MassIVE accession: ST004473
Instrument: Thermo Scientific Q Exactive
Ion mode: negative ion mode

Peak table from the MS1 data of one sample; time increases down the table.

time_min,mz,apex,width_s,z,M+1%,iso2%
17.33,387.325,2.1e5,4,-,-,-
17.33,893.952,2.2e5,2,-,-,-
17.34,841.472,3.8e5,2,-,-,-
17.34,922.972,3.4e5,8,-,-,-
17.34,996.988,2.7e5,2,-,-,-
17.34,756.982,2.4e5,3,-,-,-
17.34,594.990,1.1e6,16,-,-,-
17.34,222.892,1.0e6,12,-,-,-
17.34,304.847,9.3e5,3,-,-,-
17.34,304.818,9.0e5,12,-,-,-
17.34,740.978,7.1e5,5,-,-,-
17.34,541.979,6.5e5,4,-,-,-
17.34,82.003,6.4e5,4,-,-,-
17.34,469.358,6.0e5,8,-,-,-
17.34,603.973,6.0e5,3,-,-,-
17.34,386.733,5.4e5,10,-,-,-
17.34,223.151,4.6e5,6,-,-,-
17.34,345.221,3.3e5,2,-,-,-
17.34,181.088,3.2e5,6,-,-,-
17.34,529.986,3.1e5,2,-,-,-
17.35,222.910,1.1e6,3,-,-,-
17.35,628.478,6.4e5,4,-,-,-
17.35,624.484,5.5e5,2,-,-,-
17.35,386.775,5.1e5,3,-,-,-
17.35,915.486,4.9e5,2,-,-,-
17.35,769.023,4.7e5,2,-,-,-
17.35,735.507,4.6e5,2,-,-,-
17.35,665.983,3.6e5,2,-,-,-
17.35,263.150,3.0e5,6,-,-,-
17.35,905.013,2.7e5,4,-,-,-
17.35,537.017,4.9e5,1,-,-,-
17.35,833.983,3.1e5,5,-,-,-
17.36,534.995,4.6e5,5,-,-,-
17.36,554.040,3.3e5,6,-,-,-
17.36,643.979,3.2e5,3,-,-,-
17.36,779.963,2.9e5,8,-,-,-
17.36,468.638,2.9e5,3,-,-,-
17.37,874.485,5.6e5,3,-,-,-
17.37,665.485,5.6e5,5,-,-,-
17.37,687.021,5.5e5,5,-,-,-
